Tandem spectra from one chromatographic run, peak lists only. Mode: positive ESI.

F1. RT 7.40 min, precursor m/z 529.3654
peak_mz    Height (%)
529.3661   100
286.6977   8
263.1791   8
128.9528   7
342.2623   7
482.4701   7
253.1982   6
242.8424   6
362.2341   6
486.4172   6
275.1426   6
427.2322   5
445.3950   5
175.9540   5
255.2070   5
306.1557   5
184.8852   5
291.2144   5

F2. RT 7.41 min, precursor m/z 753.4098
peak_mz    Height (%)
685.4330   100
686.4371   38
687.4321   20
751.4672   14
711.3749   14
94.0669    13
545.7979   12
468.2975   12
226.9417   11
384.2377   11
606.3997   11
439.2209   11
672.9558   11
661.6396   10
692.4310   10
467.3332   10
210.1884   10
403.8605   10

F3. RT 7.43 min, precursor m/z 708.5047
peak_mz    Height (%)
439.1984   100
551.3271   95
495.2673   88
607.3910   82
663.4579   62
608.3892   54
440.2078   45
496.2695   37
706.4983   37
687.4787   35
552.3337   30
688.4859   28
383.1388   24
705.5161   23
664.4584   20
620.4296   20
439.1393   19
301.1721   19

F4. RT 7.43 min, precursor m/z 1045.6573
peak_mz    Height (%)
383.2204   100
685.4295   74
686.4413   42
384.2282   35
383.3181   25
687.4375   25
383.2852   19
383.1348   15
663.4424   14
385.2250   14
495.2614   13
506.7436   13
385.2781   12
381.2516   11
384.2996   11
382.3282   10
421.6561   10
701.4009   10

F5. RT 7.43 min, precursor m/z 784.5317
peak_mz    Height (%)
122.0961   100
123.0935   22
551.3242   22
124.0889   21
107.0743   19
552.3173   11
552.3444   10
495.2665   9
421.2638   9
439.2030   9
99.9787    9
342.7711   8
123.0021   8
685.4345   8
124.1089   8
128.9552   7
206.1397   7
110.9785   7

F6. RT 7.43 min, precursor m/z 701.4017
peak_mz    Height (%)
699.3729   100
145.1059   89
158.9607   82
176.1417   79
291.1027   79
372.6921   74
682.4281   73
156.8199   71
101.0622   69
385.3470   69
472.0225   69
575.5241   68
589.3771   68
380.0361   66
646.3657   66
698.9572   66
699.4200   63
635.3865   61

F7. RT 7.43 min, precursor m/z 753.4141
peak_mz    Height (%)
685.4301   100
686.4364   66
687.4287   36
496.2737   27
711.3726   22
710.3750   21
419.1463   19
646.9578   19
175.1051   19
699.4625   19
242.8861   18
337.8510   17
709.3512   17
94.0607    17
346.9810   17
390.2581   17
338.8908   16
686.5046   16

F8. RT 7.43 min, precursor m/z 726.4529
peak_mz    Height (%)
685.4346   100
686.4382   55
687.4410   10

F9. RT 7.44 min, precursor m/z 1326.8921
peak_mz    Height (%)
495.2662   100
607.3914   96
551.3224   87
663.4529   71
664.4557   62
608.3867   58
496.2668   45
609.4003   30
665.4545   30
439.1977   30
552.3372   28
553.3256   22
548.4895   12
497.2699   12
521.6232   12
608.4607   11
661.6302   11
435.0061   11

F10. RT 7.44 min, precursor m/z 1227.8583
peak_mz    Height (%)
565.4235   100
685.4293   33
566.4259   29
567.4284   18
686.4376   18
687.4236   10
332.8686   7
371.2066   7
188.1773   7
569.4618   7
571.4965   7
259.1748   7
294.9458   7
205.1351   6
226.9491   6
671.6407   6
187.9644   6
397.2446   6

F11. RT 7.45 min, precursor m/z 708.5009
peak_mz    Height (%)
495.2633   100
439.2046   97
551.3248   61
496.2746   47
607.3903   37
687.4718   21
663.4460   18
552.3253   17
664.4691   14
705.4912   13
366.2237   13
552.7781   12
608.3961   12
376.3058   12
665.4153   12
664.4504   12
433.0374   11
663.4880   11

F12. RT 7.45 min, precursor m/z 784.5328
peak_mz    Height (%)
122.0969   100
685.4382   31
495.2752   15
124.0891   14
686.4375   13
551.3383   11
496.2461   11
495.2448   10
439.1830   9
123.0983   9
607.3861   7
105.1222   7
110.1291   7
440.2073   7
109.0913   7
117.0952   7
141.0543   7
389.2451   7

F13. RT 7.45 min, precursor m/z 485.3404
peak_mz    Height (%)
485.3428   100
205.7973   26
303.1101   22
149.1402   22
191.1490   21
481.2528   21
136.1037   19
219.0321   19
462.5367   19
311.2694   18
349.1169   18
284.1666   16
331.3893   16
353.2495   16
373.2810   15
250.1238   15
262.2735   15
109.0228   14

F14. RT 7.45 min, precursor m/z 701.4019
peak_mz    Height (%)
699.4746   100
170.9559   49
605.3436   48
227.9552   41
605.4611   41
698.4905   41
227.2015   40
617.4006   39
389.7165   38
289.1235   37
685.4067   37
549.3207   35
361.3192   34
478.8456   34
496.2792   34
694.4932   34
697.5807   34
182.8913   33

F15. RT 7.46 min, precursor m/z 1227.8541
peak_mz    Height (%)
565.4297   100
685.4343   47
686.4406   32
567.4300   22
566.4307   21
687.4319   10
685.3635   7
417.0879   7
260.1696   6
361.2586   6
569.3624   6
564.6429   6
398.8060   6
495.8404   6
167.8524   6
471.3664   6
259.1786   5
385.9576   5

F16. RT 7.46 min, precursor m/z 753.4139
peak_mz    Height (%)
685.4369   100
686.4382   41
94.0693    39
711.3760   27
289.1776   19
687.4553   19
383.7476   17
495.2644   17
551.3117   17
590.8724   17
710.3896   16
691.9149   16
138.0962   15
695.4114   15
265.1144   15
751.4851   15
604.3646   15
749.5392   15

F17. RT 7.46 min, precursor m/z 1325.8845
peak_mz    Height (%)
495.2672   100
551.3271   92
663.4566   86
664.4585   72
607.3880   57
552.3348   52
608.3932   32
496.2750   27
439.1999   21
609.4011   14
665.4581   14
553.3464   13
136.9246   12
497.2502   10
456.8228   9
554.3469   9
808.8341   8
593.8613   8

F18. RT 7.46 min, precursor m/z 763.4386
peak_mz    Height (%)
685.4432   100
686.4270   65
189.0634   36
725.3495   34
410.9565   28
191.1462   26
238.1209   26
742.9685   25
99.0588    23
473.8501   23
383.1345   23
430.2710   23
495.2677   23
648.3015   23
344.9789   22
496.2568   22
509.6702   22
578.3316   22

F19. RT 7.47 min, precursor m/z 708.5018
peak_mz    Height (%)
495.2602   100
439.2025   61
551.3301   47
383.1381   38
607.3896   32
663.4534   26
496.2711   26
608.4020   19
440.2138   18
535.2976   18
664.4535   17
251.0379   16
117.0889   15
440.2035   14
363.1703   13
665.4492   13
669.4555   13
368.1122   12

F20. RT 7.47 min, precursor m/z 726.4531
peak_mz    Height (%)
685.4372   100
686.4388   47
687.4457   14

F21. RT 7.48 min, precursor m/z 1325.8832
peak_mz    Height (%)
607.3878   100
663.4521   96
551.3287   77
552.3383   66
664.4575   64
495.2701   62
608.3989   53
496.2683   41
439.2000   35
665.4539   19
609.3934   14
440.2079   13
685.4028   12
769.3546   12
337.0772   11
433.8669   11
494.9906   11
306.8960   11

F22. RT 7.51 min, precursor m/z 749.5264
peak_mz    Height (%)
685.4353   100
749.5325   66
711.3890   38
135.0770   23
709.3735   23
702.7895   21
710.3856   21
416.2794   20
653.3538   20
419.3225   19
205.0870   19
591.2256   19
686.4299   18
532.3524   18
720.3416   18
251.1794   17
441.8459   17
519.2542   17

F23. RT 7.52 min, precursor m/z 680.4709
peak_mz    Height (%)
495.2645   100
551.3254   67
439.2023   57
383.1415   35
607.3883   34
496.2676   24
608.3860   17
440.2052   14
327.0770   14
552.3294   12
663.4537   11
328.0809   9
497.2671   7
609.3893   6
384.1386   6
441.2047   5
553.3367   5
147.1158   4

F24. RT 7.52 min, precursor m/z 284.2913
peak_mz    Height (%)
284.2932   100
185.0751   18
184.1205   17
172.1000   16
198.1208   16
180.1745   16
162.9962   15
144.1367   14
182.0844   14
107.0758   13
277.1575   13
224.1429   13
130.8563   12
158.1463   12
282.2403   12
210.1224   11
121.1090   11
203.8913   10

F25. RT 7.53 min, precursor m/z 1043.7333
peak_mz    Height (%)
685.4349   100
686.4321   46
385.2341   21
519.2674   8
383.2717   7
386.2412   7
687.4362   6
384.3061   6
457.9502   5
496.2608   5
377.2905   5
362.6516   5
230.1750   5
387.1858   5
473.7498   5
495.2770   5
777.5501   5
378.2581   4

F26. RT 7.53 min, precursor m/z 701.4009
peak_mz    Height (%)
297.1000   100
283.0266   91
225.0523   87
204.1813   84
561.3835   82
699.4537   80
215.1784   79
520.2699   79
676.8508   79
569.2533   77
701.4063   77
119.0132   75
158.9709   75
368.7147   75
269.0302   71
272.9554   71
273.2679   71
686.4172   71

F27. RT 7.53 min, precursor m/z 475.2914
peak_mz    Height (%)
251.0471   100
307.1089   71
363.1728   64
364.1719   34
252.0500   29
402.2231   22
401.2247   15
92.1270    13
242.1270   13
309.1236   12
194.9317   11
233.0374   11
153.0692   10
132.0978   10
216.0200   10
298.1988   9
457.3030   9
473.3593   9

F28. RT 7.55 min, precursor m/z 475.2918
peak_mz    Height (%)
251.0462   100
307.1073   39
363.1711   35
308.1174   24
345.1647   15
252.0510   12
364.1693   12
401.2288   10
192.1960   8
473.3803   8
402.2249   8
153.0699   7
176.0179   7
186.8748   7
154.0782   6
250.9978   6
194.0797   6
330.8931   6

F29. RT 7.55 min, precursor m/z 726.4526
peak_mz    Height (%)
685.4360   100
686.4388   40
687.4413   12

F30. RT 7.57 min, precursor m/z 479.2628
peak_mz    Height (%)
479.2654   100
252.0508   28
251.0443   26
477.2697   16
307.1057   16
309.1272   15
109.0974   14
276.7468   14
236.1376   13
364.1758   13
159.1215   12
185.1428   12
394.2358   11
221.8955   11
255.7834   11
242.0093   11
147.1149   10
206.1599   10

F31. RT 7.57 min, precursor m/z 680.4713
peak_mz    Height (%)
495.2643   100
551.3269   78
439.2019   68
607.3879   64
496.2706   44
383.1393   42
552.3291   34
440.2048   29
608.3905   28
327.0774   16
553.3416   14
307.1062   13
663.4562   12
664.4454   11
497.2726   8
384.1388   8
251.0462   7
609.3940   7

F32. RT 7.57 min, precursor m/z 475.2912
peak_mz    Height (%)
251.0453   100
307.1085   65
363.1734   29
308.1124   24
175.0175   11
364.1725   11
252.0494   10
147.1166   10
289.0994   9
345.1521   9
309.1096   9
435.2722   8
402.2231   7
347.1705   7
270.1545   7
142.9563   6
161.1414   6
141.1865   6

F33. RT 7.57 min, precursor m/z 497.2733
peak_mz    Height (%)
441.2130   100
442.2181   59
385.1545   47
170.9400   46
426.3737   46
235.0440   41
280.8711   40
471.8413   38
173.1250   37
201.0931   37
315.9745   34
460.3044   34
495.3568   34
239.9608   34
337.8075   32
448.2401   32
317.2743   31
313.2914   28

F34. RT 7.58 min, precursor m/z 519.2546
peak_mz    Height (%)
519.2614   100
479.2600   33
481.2653   18
503.2397   17
309.2567   14
347.1816   13
249.7805   13
389.1897   12
315.1896   12
481.3527   11
106.8597   11
364.7773   11
350.1660   10
200.8561   10
158.0988   10
251.0439   10
252.0378   10
344.9194   10

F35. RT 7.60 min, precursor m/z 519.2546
peak_mz    Height (%)
519.2549   100
517.3772   28
341.0448   20
363.1630   18
473.2251   18
271.3330   18
222.1383   15
203.1074   14
516.4265   14
221.8447   13
251.1282   13
270.3209   12
461.1923   11
408.2926   11
418.2786   11
511.4406   11
247.0791   11
281.2210   11

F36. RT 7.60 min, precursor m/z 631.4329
peak_mz    Height (%)
631.4373   100
281.0575   15
520.2783   14
568.3838   13
583.4052   13
628.8608   12
593.4862   12
514.8808   12
545.3751   12
268.0025   11
466.1896   11
628.4266   11
628.7560   11
294.9285   11
355.0555   11
628.3618   10
361.2311   10
531.6393   10

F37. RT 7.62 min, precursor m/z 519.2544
peak_mz    Height (%)
519.2569   100
517.3771   38
164.1516   33
251.0510   33
492.8520   30
503.2680   28
270.3144   27
184.8880   26
457.1918   26
480.4703   25
485.3734   25
505.4046   25
330.1794   25
255.1118   24
353.1925   24
337.2621   24
368.2519   24
306.0131   23

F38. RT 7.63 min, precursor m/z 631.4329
peak_mz    Height (%)
631.4369   100
629.0855   45
361.0837   35
594.8350   33
605.3958   33
205.0893   32
227.9486   29
171.1454   27
590.0148   27
415.3286   27
497.2716   26
278.2118   25
409.0209   25
629.3551   24
115.0727   24
326.3030   24
589.3478   24
400.1774   23

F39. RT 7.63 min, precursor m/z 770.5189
peak_mz    Height (%)
108.0829   100
685.4321   51
195.9916   34
110.0766   31
226.9530   29
230.9846   29
607.4222   29
727.3438   29
109.0765   28
655.0981   27
306.8981   26
165.9877   25
195.0027   24
440.2020   24
768.5124   24
687.4543   23
189.1231   23
247.2074   23

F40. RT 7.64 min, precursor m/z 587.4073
peak_mz    Height (%)
587.4124   100
123.1191   10
585.3347   8
127.1511   8
541.4130   8
585.1420   8
324.1781   8
351.9256   7
379.0240   7
585.4598   7
371.2486   7
360.2408   7
251.0337   7
519.2515   7
549.3986   7
195.0315   6
275.1066   6
398.2169   6

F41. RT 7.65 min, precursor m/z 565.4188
peak_mz    Height (%)
563.3776   100
525.3121   39
408.1922   29
275.1175   28
223.9486   26
557.5554   25
226.9490   22
312.3159   22
415.9413   22
497.3427   21
233.8216   20
342.7709   20
360.2484   20
532.3373   20
353.6827   19
510.3341   19
229.1522   18
526.3019   18

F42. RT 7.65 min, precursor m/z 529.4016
peak_mz    Height (%)
529.4031   100
527.3911   32
451.8961   24
483.3716   23
283.2650   21
328.3772   21
275.1132   19
277.1638   19
109.1098   18
386.1990   18
165.0505   17
106.9027   16
471.3263   16
513.9194   16
526.8683   16
244.2652   16
260.1754   15
305.1920   15

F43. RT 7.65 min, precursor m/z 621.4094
peak_mz    Height (%)
621.4164   100
619.4501   46
619.3897   40
290.3458   39
226.8831   28
158.8703   27
340.3619   27
311.2883   26
331.0915   24
495.8612   24
577.3302   24
497.1784   23
611.1293   23
441.2257   23
344.1726   21
533.2469   21
562.1282   21
312.7311   21

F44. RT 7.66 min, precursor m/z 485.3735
peak_mz    Height (%)
485.3764   100
282.0394   21
254.1115   21
150.0942   19
249.1263   19
447.3003   19
467.2347   19
176.1390   19
329.2254   19
482.2652   18
207.1038   17
217.1915   17
422.7970   17
155.0924   17
184.8881   17
131.0839   16
161.0705   16
177.1707   16

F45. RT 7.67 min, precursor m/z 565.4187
peak_mz    Height (%)
563.3662   100
174.0794   33
131.0862   29
73.9673    28
454.7736   26
499.3244   24
563.8378   24
112.0504   23
389.2482   23
505.3376   23
565.4183   23
312.7593   22
378.2224   22
521.3641   22
50.9272    21
134.0861   21
242.1608   21
454.2177   20

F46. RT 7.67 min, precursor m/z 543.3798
peak_mz    Height (%)
543.3858   100
219.1023   10
266.1259   9
197.9666   8
353.6790   8
505.3470   8
209.1309   8
143.0201   8
204.8927   8
481.2648   8
526.7634   8
541.3576   8
105.0648   7
540.8391   7
434.2384   7
191.1458   7
253.8704   7
328.1718   7

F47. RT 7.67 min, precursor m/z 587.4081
peak_mz    Height (%)
587.4137   100
219.1760   76
519.2471   69
519.2775   61
124.9901   39
407.2197   34
428.8262   34
121.1023   31
520.2422   31
585.3685   31
584.8340   29
585.8935   29
359.2556   28
461.2951   26
561.4018   26
275.2717   25
510.8244   25
225.0849   24

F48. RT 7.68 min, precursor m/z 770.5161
peak_mz    Height (%)
108.0812   100
685.4323   44
686.4429   39
687.4315   26
433.1441   18
750.7995   18
158.9582   18
109.0766   18
226.9551   18
607.3859   17
438.2916   16
552.3417   16
99.0791    16
125.0502   16
313.1959   16
84.0352    15
291.2690   15
686.0776   15

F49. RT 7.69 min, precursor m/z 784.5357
peak_mz    Height (%)
122.0974   100
123.0946   25
124.0890   17
495.2633   17
439.2063   11
496.2733   10
607.3871   9
107.0741   8
551.3219   6
663.4492   6
686.4354   5
608.3973   5
685.4286   5
383.1375   4
781.5363   4
384.1332   4
342.2373   4
76.0236    3

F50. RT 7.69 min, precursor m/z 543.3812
peak_mz    Height (%)
543.3842   100
432.2338   27
142.0724   20
361.2544   19
487.3932   19
270.1708   18
425.7698   18
263.7870   17
540.2196   17
540.4278   16
540.3510   15
375.2019   14
367.2906   12
335.0549   11
541.3258   11
415.8770   11
430.3737   11
420.2395   11

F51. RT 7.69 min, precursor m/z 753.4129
peak_mz    Height (%)
685.4271   100
94.0660    61
709.3810   43
686.4380   37
710.3935   31
694.3625   29
693.3414   23
711.3809   21
703.4430   20
714.4021   19
607.3964   17
732.1407   17
580.3094   16
408.2129   15
685.7054   15
695.3336   15
698.7579   15
711.6225   15

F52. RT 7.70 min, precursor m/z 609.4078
peak_mz    Height (%)
609.4131   100
441.2319   27
109.0954   24
549.1988   24
397.1379   23
360.8497   23
565.3093   22
244.9909   21
255.2012   21
431.0677   21
444.2584   20
299.3032   20
591.3459   19
495.2638   18
192.9775   18
299.0577   18
607.8772   18
179.1368   18

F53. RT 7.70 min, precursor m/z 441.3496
peak_mz    Height (%)
352.6764   100
441.3485   73
353.1802   55
276.0817   39
353.6773   29
215.0529   27
305.0916   27
355.6816   25
224.0085   24
354.6879   24
181.0465   24
153.0495   23
354.1887   23
373.6883   23
418.0961   23
325.1452   22
344.6754   22
147.1149   21

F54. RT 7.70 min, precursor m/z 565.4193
peak_mz    Height (%)
563.3701   100
565.4254   77
157.0994   42
549.3680   42
184.8896   33
515.1662   29
300.3198   28
264.8970   28
555.3542   27
529.7740   27
531.4520   27
306.1912   24
313.1857   24
333.1885   24
562.8606   24
174.1295   23
346.7849   23
420.1008   23

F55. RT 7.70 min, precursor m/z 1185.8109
peak_mz    Height (%)
523.3794   100
685.4302   51
686.4313   39
524.3799   38
525.3765   28
880.6881   8
330.1799   8
525.4492   8
687.4437   8
298.1851   7
432.7470   7
485.5013   7
255.1757   7
567.0853   7
609.3896   7
577.5462   6
625.4724   6
438.8215   6

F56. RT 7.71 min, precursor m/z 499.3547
peak_mz    Height (%)
499.3609   100
496.3277   21
277.0649   19
259.1496   18
380.7277   16
435.2683   16
149.9799   16
363.2434   16
497.3283   16
497.7077   15
416.2873   14
369.2119   13
347.1447   13
289.0624   12
376.8540   12
441.2048   12
497.3671   12
152.8551   12

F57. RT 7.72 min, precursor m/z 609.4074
peak_mz    Height (%)
225.0375   100
294.3381   75
322.8184   73
369.2234   70
150.1359   69
157.1045   67
242.9579   67
340.9978   66
231.1061   64
202.9717   63
606.4388   63
340.0208   62
190.9976   60
508.2914   60
606.3916   59
290.7670   58
539.3090   56
297.0762   55

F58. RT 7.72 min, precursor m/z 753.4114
peak_mz    Height (%)
685.4312   100
709.3801   68
711.3835   66
686.4410   54
710.3878   40
692.9149   27
713.3702   25
479.9654   23
693.3449   22
750.9972   22
438.2924   21
552.3240   21
647.4146   21
495.2600   20
609.4146   20
317.0583   19
439.1911   19
554.3747   19

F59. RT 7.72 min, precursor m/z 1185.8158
peak_mz    Height (%)
523.3782   100
524.3806   37
686.4406   34
685.4354   27
525.3807   14
218.9142   11
687.4525   9
386.1255   8
295.0796   7
505.4951   7
526.3989   7
630.1906   7
439.1137   6
227.9430   6
435.3389   6
456.4138   6
117.0908   6
569.4152   6

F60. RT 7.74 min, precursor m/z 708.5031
peak_mz    Height (%)
495.2664   100
607.3887   99
551.3264   87
439.1991   77
608.3890   68
496.2682   62
552.3351   36
440.2047   27
383.1406   24
307.1009   22
688.4707   21
664.4530   21
313.0212   21
497.2783   20
195.1124   18
334.7490   18
371.7440   17
705.9528   17

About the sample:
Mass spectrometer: maXis
Study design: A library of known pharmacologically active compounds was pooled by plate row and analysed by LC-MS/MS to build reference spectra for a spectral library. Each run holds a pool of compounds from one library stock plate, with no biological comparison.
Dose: 10 µM
Extract: methanol
Run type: standard
Dataset: NIH Pharmacologically Active Library
